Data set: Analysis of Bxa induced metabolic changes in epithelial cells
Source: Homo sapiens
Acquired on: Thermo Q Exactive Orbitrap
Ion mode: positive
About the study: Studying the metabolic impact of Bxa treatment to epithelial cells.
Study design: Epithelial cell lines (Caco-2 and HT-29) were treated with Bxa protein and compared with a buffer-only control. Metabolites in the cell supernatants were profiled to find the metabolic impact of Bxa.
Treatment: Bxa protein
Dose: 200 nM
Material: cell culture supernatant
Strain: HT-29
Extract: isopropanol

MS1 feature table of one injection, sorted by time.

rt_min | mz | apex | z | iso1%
9.85 | 161.128 | 1.4e5 | - | -
9.85 | 265.126 | 6.4e4 | - | -
9.86 | 170.081 | 1.2e5 | - | -
9.86 | 170.118 | 1.0e5 | 1 | 11
9.86 | 145.051 | 8.1e4 | - | -
9.86 | 130.086 | 1.5e5 | - | -
9.87 | 265.105 | 1.0e5 | - | -
9.88 | 161.128 | 1.9e5 | 1 | 7
9.89 | 130.086 | 1.5e5 | - | -
9.90 | 388.177 | 3.3e4 | - | -
9.92 | 158.027 | 1.0e5 | - | -
9.93 | 204.154 | 1.8e5 | 1 | 6
9.93 | 241.155 | 1.2e5 | 1 | 14
9.93 | 204.147 | 2.7e4 | - | -
9.97 | 188.176 | 1.3e5 | - | -
9.97 | 74.096 | 8.3e4 | - | -
9.97 | 249.096 | 4.0e4 | 1 | 10
9.97 | 152.071 | 2.4e4 | - | -
9.98 | 167.013 | 6.5e4 | 1 | 10
10.00 | 317.325 | 2.3e4 | - | -
10.00 | 162.076 | 6.0e4 | - | -
10.01 | 72.081 | 3.0e4 | - | -
10.01 | 188.176 | 1.8e5 | 1 | 9
10.01 | 84.960 | 9.8e4 | - | -
10.01 | 526.432 | 2.3e4 | - | -
10.02 | 203.081 | 1.2e5 | - | -
10.04 | 170.092 | 1.6e5 | - | -
10.06 | 184.986 | 2.2e4 | - | -
10.07 | 178.086 | 3.4e4 | - | -
10.08 | 203.081 | 1.1e5 | - | -
10.08 | 282.905 | 2.4e4 | - | -
10.10 | 74.096 | 9.3e4 | - | -
10.11 | 203.081 | 1.2e5 | - | -
10.11 | 170.081 | 2.1e5 | - | -
10.13 | 74.096 | 9.3e4 | - | -
10.14 | 143.997 | 8.3e4 | - | -
10.14 | 130.086 | 7.0e4 | - | -
10.14 | 162.076 | 6.1e4 | 1 | 9
10.14 | 438.379 | 2.5e4 | - | -
10.15 | 102.128 | 3.4e4 | - | -
10.15 | 203.081 | 1.2e5 | - | -
10.16 | 353.117 | 2.0e4 | 1 | 24
10.17 | 296.046 | 7.0e4 | - | -
10.18 | 289.293 | 5.0e4 | - | -
10.19 | 143.997 | 7.9e4 | - | -
10.20 | 158.027 | 1.3e5 | - | -
10.21 | 130.086 | 6.8e4 | - | -
10.23 | 124.087 | 2.8e4 | - | -
10.24 | 132.102 | 1.6e5 | - | -
10.24 | 203.081 | 1.2e5 | - | -
10.24 | 482.405 | 2.6e4 | - | -
10.25 | 316.321 | 9.4e4 | - | -
10.25 | 162.076 | 6.0e4 | - | -
10.25 | 152.947 | 2.9e4 | 1 | 17
10.25 | 262.180 | 3.0e4 | - | -
10.26 | 203.081 | 1.2e5 | - | -
10.26 | 122.081 | 7.3e4 | - | -
10.27 | 156.077 | 1.1e5 | - | -
10.28 | 118.065 | 4.6e4 | - | -
10.28 | 330.300 | 2.5e4 | - | -
10.29 | 74.096 | 8.1e4 | - | -
10.29 | 220.935 | 3.9e4 | - | -
10.30 | 166.086 | 3.8e4 | - | -
10.31 | 228.196 | 4.6e4 | - | -
10.32 | 288.922 | 4.5e4 | - | -
10.32 | 203.081 | 1.2e5 | - | -
10.35 | 156.077 | 1.1e5 | - | -
10.35 | 192.074 | 2.2e4 | - | -
10.39 | 584.279 | 7.4e4 | - | -
10.39 | 407.188 | 3.4e4 | - | -
10.40 | 176.092 | 5.0e4 | - | -
10.40 | 425.199 | 3.3e4 | - | -
10.40 | 666.226 | 2.6e4 | 1 | 25
10.41 | 318.600 | 2.1e4 | 2 | 23
10.41 | 604.255 | 6.7e4 | 1 | 27
10.43 | 156.077 | 9.6e4 | - | -
10.43 | 170.092 | 1.6e5 | - | -
10.43 | 614.300 | 5.0e4 | - | -
10.43 | 252.144 | 4.4e4 | 1 | 11
10.43 | 603.292 | 2.3e4 | - | -
10.44 | 196.170 | 2.1e5 | - | -
10.44 | 307.653 | 8.1e4 | 2 | 31
10.45 | 596.289 | 4.1e4 | - | -
10.46 | 298.648 | 3.1e4 | 2 | 30
10.48 | 170.092 | 1.2e5 | - | -
10.49 | 198.124 | 2.6e4 | - | -
10.50 | 196.170 | 2.2e5 | - | -
10.50 | 203.081 | 1.1e5 | - | -
10.51 | 74.096 | 7.8e4 | 1 | 6
10.51 | 113.107 | 2.4e4 | - | -
10.52 | 177.123 | 3.4e4 | - | -
10.52 | 170.092 | 9.8e4 | - | -
10.55 | 104.107 | 3.6e4 | - | -
10.57 | 196.170 | 2.1e5 | - | -
10.57 | 685.282 | 5.6e4 | 1 | 33
10.57 | 544.247 | 3.7e4 | - | -
10.58 | 296.066 | 5.6e4 | 1 | 9
10.58 | 537.195 | 4.3e4 | 1 | 26
10.59 | 104.107 | 6.3e4 | - | -
10.62 | 86.096 | 5.0e4 | - | -
